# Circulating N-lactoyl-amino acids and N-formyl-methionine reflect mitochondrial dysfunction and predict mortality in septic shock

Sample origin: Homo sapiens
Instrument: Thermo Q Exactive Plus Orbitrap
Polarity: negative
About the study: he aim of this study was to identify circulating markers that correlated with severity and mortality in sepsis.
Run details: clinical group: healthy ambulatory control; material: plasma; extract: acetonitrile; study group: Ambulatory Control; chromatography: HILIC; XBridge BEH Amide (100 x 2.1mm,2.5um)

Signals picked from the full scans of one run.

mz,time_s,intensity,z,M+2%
157.011,333,3.2e5,-,-
289.003,333,3.0e5,-,-
326.940,333,3.0e5,-,-
92.048,333,2.9e5,-,-
416.006,333,2.8e5,-,-
508.975,333,2.7e5,-,-
535.915,333,2.6e5,-,-
313.021,333,2.6e5,-,-
219.038,333,2.5e5,-,-
144.007,333,2.4e5,-,-
202.080,333,2.2e5,-,-
442.946,333,2.1e5,-,-
421.907,333,2.0e5,-,-
244.994,333,1.9e5,-,-
612.973,333,1.9e5,-,-
205.090,333,1.9e5,-,-
513.982,333,1.9e5,-,-
219.051,333,1.7e5,-,-
344.969,333,1.6e5,-,-
715.838,333,1.6e5,-,-
544.022,333,1.6e5,-,-
620.870,333,1.6e5,-,-
484.938,333,1.6e5,-,-
816.825,333,1.5e5,-,-
260.065,333,1.4e5,-,-
241.984,333,1.3e5,-,-
516.994,333,1.3e5,-,-
439.936,333,1.2e5,-,-
190.024,333,1.2e5,-,-
375.009,333,9.8e4,-,-
717.836,333,9.6e4,-,-
611.962,333,9.4e4,-,-
158.922,333,8.2e4,-,-
605.869,333,7.3e4,-,-
636.902,333,6.8e4,-,-
510.973,333,6.7e4,-,-
270.130,333,4.8e4,-,-
260.076,334,4.3e5,-,-
263.095,334,4.2e5,-,-
260.084,334,3.1e5,-,-
172.002,334,3.0e5,-,-
257.066,334,2.9e5,-,-
323.930,334,1.7e5,-,-
423.993,334,1.6e5,-,-
222.048,334,1.4e5,-,-
326.016,334,1.4e5,-,-
522.894,334,1.1e5,-,-
116.035,334,1.0e5,-,-
199.038,334,8.7e4,-,-
622.869,334,8.1e4,-,-
644.800,334,7.9e4,-,-
288.984,334,7.6e4,-,-
141.955,334,5.5e4,-,-
494.853,334,5.2e4,-,-
168.078,335,2.3e5,-,-
329.035,335,1.5e5,-,-
213.039,335,1.1e5,-,-
230.037,335,9.2e4,-,-
168.018,335,8.1e4,-,-
277.134,337,7.6e5,-,-
238.093,337,2.7e5,-,-
248.000,337,2.4e5,-,-
201.124,337,1.7e5,-,-
139.994,337,1.5e5,-,-
221.031,337,1.4e5,-,-
266.055,337,9.6e4,-,-
97.965,337,8.4e4,-,-
276.131,337,6.2e4,-,-
181.986,337,6.0e4,-,-
183.069,337,5.1e4,-,-
179.038,338,5.8e5,-,-
274.124,338,5.3e5,-,-
271.070,338,2.5e5,-,-
211.075,338,1.1e5,-,-
116.046,338,1.1e5,-,-
114.028,338,9.1e4,-,-
214.023,338,7.3e4,-,-
181.060,338,7.3e4,-,-
139.000,338,7.0e4,-,-
384.037,338,6.8e4,-,-
546.824,338,6.0e4,-,-
110.036,338,5.2e4,-,-
252.893,339,4.2e5,-,-
129.019,339,2.7e5,-,-
286.060,339,2.7e5,-,-
114.056,339,2.5e5,-,-
155.046,339,2.3e5,-,-
350.870,339,2.1e5,-,-
292.081,339,1.4e5,-,-
269.088,339,1.3e5,-,-
296.883,339,9.6e4,-,-
448.846,339,9.0e4,-,-
254.891,339,8.3e4,-,-
76.970,339,7.6e4,-,-
124.040,339,6.1e4,-,-
157.062,339,6.0e4,-,-
492.836,339,5.8e4,-,-
166.984,339,3.4e4,-,-
191.056,340,6.9e5,-,-
199.001,340,6.1e5,-,-
